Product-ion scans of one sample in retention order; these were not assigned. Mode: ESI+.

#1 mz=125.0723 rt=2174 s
125.0749 / 306 | 84.0456 / 337 | 69.0331 / 47 | 59.0603 / 33 | 42.0343 / 999

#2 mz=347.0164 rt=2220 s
347.0169 / 375 | 303.0272 / 609 | 259.0364 / 814 | 241.0250 / 381 | 215.0465 / 433
213.0301 / 249 | 200.0205 / 225 | 197.0359 / 916 | 187.0511 / 858 | 187.0132 / 226
141.0114 / 491 | 130.9646 / 284 | 113.1059 / 999 | 74.0609 / 195

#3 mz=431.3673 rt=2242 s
367.2025 / 59 | 215.1280 / 59 | 186.1540 / 33 | 135.0780 / 40 | 119.0840 / 130
81.0698 / 33 | 74.0961 / 36 | 46.0486 / 106 | 45.0457 / 999

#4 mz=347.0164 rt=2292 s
347.0166 / 763 | 330.2375 / 265 | 303.0240 / 762 | 285.0141 / 640 | 259.0347 / 210
241.0239 / 506 | 215.0474 / 441 | 213.0298 / 449 | 197.0341 / 477 | 187.0532 / 827
155.0253 / 239 | 122.0806 / 211 | 113.1056 / 999 | 112.0971 / 321

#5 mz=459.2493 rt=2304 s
459.2536 / 46 | 441.7969 / 105 | 316.1786 / 31 | 307.0805 / 33 | 275.1059 / 50
197.0793 / 94 | 119.0847 / 132 | 97.0624 / 68 | 45.0458 / 999

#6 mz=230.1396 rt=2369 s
230.1376 / 999 | 212.2345 / 104 | 189.1080 / 92 | 149.0820 / 265 | 148.0854 / 385
124.0882 / 636 | 110.9775 / 133 | 107.0614 / 75 | 96.9593 / 135 | 84.9602 / 129
66.0307 / 43 | 42.0334 / 201

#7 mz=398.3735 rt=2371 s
380.2076 / 55 | 361.0303 / 79 | 309.3068 / 33 | 267.1376 / 69 | 153.0881 / 106
137.0979 / 90 | 100.1129 / 65 | 73.0661 / 60 | 73.0225 / 109 | 46.0417 / 117
45.0454 / 999

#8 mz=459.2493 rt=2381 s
459.2473 / 46 | 211.0914 / 33 | 147.0667 / 90 | 135.0791 / 105 | 129.0530 / 64
127.0383 / 41 | 119.0853 / 133 | 74.0972 / 31 | 46.0476 / 38 | 45.0449 / 999

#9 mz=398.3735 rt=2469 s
362.3238 / 73 | 338.2332 / 82 | 312.9077 / 48 | 248.1632 / 118 | 204.0900 / 142
45.0458 / 999

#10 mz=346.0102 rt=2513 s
302.0172 / 315 | 258.0278 / 841 | 243.0058 / 427 | 215.0459 / 124 | 212.0234 / 329
199.0163 / 193 | 187.0500 / 176 | 186.0441 / 155 | 183.9921 / 211 | 154.0194 / 136
142.9994 / 133 | 124.9451 / 121 | 113.1064 / 168 | 112.0998 / 999

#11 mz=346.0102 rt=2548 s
303.0257 / 155 | 285.0143 / 119 | 258.0292 / 999 | 243.0050 / 236 | 229.9965 / 184
212.0205 / 168 | 199.0165 / 393 | 197.0333 / 119 | 186.0076 / 190 | 168.0359 / 226
156.9805 / 162 | 154.0178 / 116 | 140.0014 / 146 | 112.1003 / 687

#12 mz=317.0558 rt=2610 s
317.0554 / 999 | 299.0425 / 319 | 289.0565 / 37 | 274.2627 / 40 | 271.0512 / 924
243.0561 / 76 | 236.0982 / 51 | 213.0415 / 151 | 169.0537 / 160 | 110.0720 / 80

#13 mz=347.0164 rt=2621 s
347.0153 / 391 | 303.0235 / 667 | 285.0162 / 657 | 259.0375 / 551 | 243.0002 / 241
241.0238 / 279 | 215.0469 / 461 | 199.0151 / 456 | 197.0359 / 585 | 195.0179 / 250
187.0503 / 894 | 184.9915 / 289 | 153.0091 / 514 | 113.1070 / 999

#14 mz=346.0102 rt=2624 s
303.0231 / 135 | 302.0217 / 367 | 298.3107 / 121 | 259.0296 / 128 | 258.0295 / 529
212.0231 / 243 | 199.0134 / 186 | 197.0358 / 139 | 196.0272 / 165 | 187.0517 / 337
186.0064 / 259 | 168.0318 / 337 | 154.0156 / 149 | 112.0999 / 999

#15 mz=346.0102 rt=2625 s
303.0231 / 207 | 302.0160 / 403 | 285.0150 / 270 | 259.0358 / 240 | 258.0257 / 217
229.9997 / 179 | 215.0483 / 215 | 212.0227 / 397 | 199.0175 / 288 | 186.0401 / 189
183.9929 / 236 | 140.0018 / 173 | 112.0994 / 999 | 70.0643 / 202

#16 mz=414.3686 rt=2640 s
368.8944 / 43 | 361.2683 / 54 | 353.3180 / 108 | 317.0517 / 121 | 313.0439 / 94
294.2231 / 120 | 173.0902 / 55 | 161.1298 / 107 | 135.1089 / 156 | 135.0842 / 43
119.0847 / 999 | 105.8484 / 102 | 45.0456 / 544 | 45.0349 / 265

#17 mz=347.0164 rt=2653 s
347.0203 / 212 | 328.9312 / 190 | 303.0559 / 249 | 303.0217 / 508 | 285.0125 / 560
259.0367 / 472 | 243.0013 / 162 | 215.0473 / 497 | 200.0332 / 290 | 197.0349 / 653
196.9994 / 162 | 187.0518 / 325 | 183.0256 / 158 | 113.1059 / 999

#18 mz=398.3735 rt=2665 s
380.9725 / 36 | 337.1822 / 140 | 303.3058 / 71 | 301.2868 / 284 | 267.1059 / 93
205.1156 / 37 | 100.1102 / 212 | 83.0852 / 130 | 80.9465 / 52 | 45.0459 / 999

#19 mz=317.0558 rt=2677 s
317.0537 / 999 | 299.0405 / 103 | 284.1035 / 50 | 276.0286 / 33 | 272.0550 / 62
271.0497 / 971 | 243.0503 / 50 | 231.0688 / 107 | 213.0432 / 140 | 200.1245 / 106
190.0956 / 58 | 169.0479 / 43

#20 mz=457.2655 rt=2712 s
415.8131 / 834 | 390.4725 / 147 | 389.9633 / 999 | 370.2213 / 476 | 369.1812 / 84
361.0121 / 173 | 345.9822 / 688 | 308.2129 / 194 | 273.9297 / 147 | 266.9480 / 408
235.1307 / 150 | 181.0775 / 51 | 129.1019 / 929 | 109.0657 / 543

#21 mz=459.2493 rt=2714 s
422.9226 / 36 | 404.8260 / 65 | 397.2230 / 39 | 390.9826 / 47 | 361.0204 / 32
329.1025 / 88 | 201.0771 / 62 | 135.0802 / 39 | 132.0027 / 101 | 119.0850 / 185
99.0783 / 38 | 45.0454 / 999

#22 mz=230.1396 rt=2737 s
230.1378 / 999 | 198.0122 / 42 | 189.1115 / 37 | 149.0772 / 41 | 148.0861 / 201
147.0894 / 44 | 124.0870 / 470 | 99.0906 / 79 | 82.0637 / 19 | 71.0844 / 137
66.0339 / 91 | 57.0697 / 54

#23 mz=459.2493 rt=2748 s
441.7958 / 165 | 440.7937 / 58 | 414.9147 / 60 | 346.9812 / 33 | 307.0014 / 64
246.9464 / 129 | 133.0860 / 94 | 119.0837 / 234 | 59.0480 / 34 | 45.0454 / 999

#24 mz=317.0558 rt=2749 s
317.0533 / 955 | 315.1031 / 37 | 299.0419 / 436 | 273.0421 / 85 | 271.0484 / 999
271.0152 / 123 | 259.1159 / 45 | 255.1995 / 165 | 243.0546 / 213 | 213.0419 / 450
178.1256 / 55 | 85.0980 / 94 | 45.0453 / 256

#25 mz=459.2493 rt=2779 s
348.1246 / 34 | 214.1439 / 46 | 186.1494 / 42 | 166.0357 / 39 | 135.0786 / 101
123.0400 / 53 | 119.0838 / 137 | 74.0966 / 99 | 73.0651 / 40 | 45.0454 / 999

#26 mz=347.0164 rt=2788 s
303.0216 / 792 | 285.0167 / 541 | 259.0350 / 577 | 257.0231 / 229 | 241.0232 / 515
215.0469 / 314 | 199.0153 / 309 | 197.0345 / 369 | 195.0194 / 280 | 187.0513 / 943
141.0100 / 205 | 122.0810 / 315 | 113.1047 / 999 | 112.0957 / 191

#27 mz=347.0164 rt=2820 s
347.0165 / 790 | 303.0227 / 501 | 285.0174 / 326 | 259.0357 / 785 | 241.0248 / 338
215.0474 / 362 | 197.0361 / 533 | 187.0512 / 999 | 169.0404 / 298 | 143.0273 / 290
125.9978 / 270 | 113.1047 / 855 | 100.0932 / 214 | 58.0665 / 276

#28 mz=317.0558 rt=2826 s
317.0541 / 999 | 313.9219 / 15 | 300.0446 / 61 | 299.0403 / 132 | 275.1417 / 55
271.0504 / 369 | 270.9877 / 22 | 243.0568 / 52 | 227.0591 / 24 | 213.0430 / 183
169.0539 / 43 | 102.0923 / 20

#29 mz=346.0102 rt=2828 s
303.0181 / 177 | 302.0180 / 643 | 258.0291 / 999 | 243.0073 / 200 | 215.0453 / 211
214.0395 / 189 | 212.0258 / 313 | 199.0171 / 422 | 186.0055 / 210 | 168.0318 / 358
140.0040 / 250 | 113.1063 / 199 | 112.1006 / 639 | 58.0650 / 193

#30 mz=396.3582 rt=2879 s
360.8167 / 197 | 335.2774 / 299 | 290.9904 / 506 | 289.1692 / 122 | 246.9988 / 50
195.1186 / 161 | 185.1883 / 259 | 123.1193 / 406 | 113.0558 / 505 | 111.1150 / 809
89.0568 / 435 | 59.0603 / 388 | 45.0457 / 999

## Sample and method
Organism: Homo sapiens
Instrument: 6545 Q-TOF LC/MS
Dose: 2 uL injection
Dataset: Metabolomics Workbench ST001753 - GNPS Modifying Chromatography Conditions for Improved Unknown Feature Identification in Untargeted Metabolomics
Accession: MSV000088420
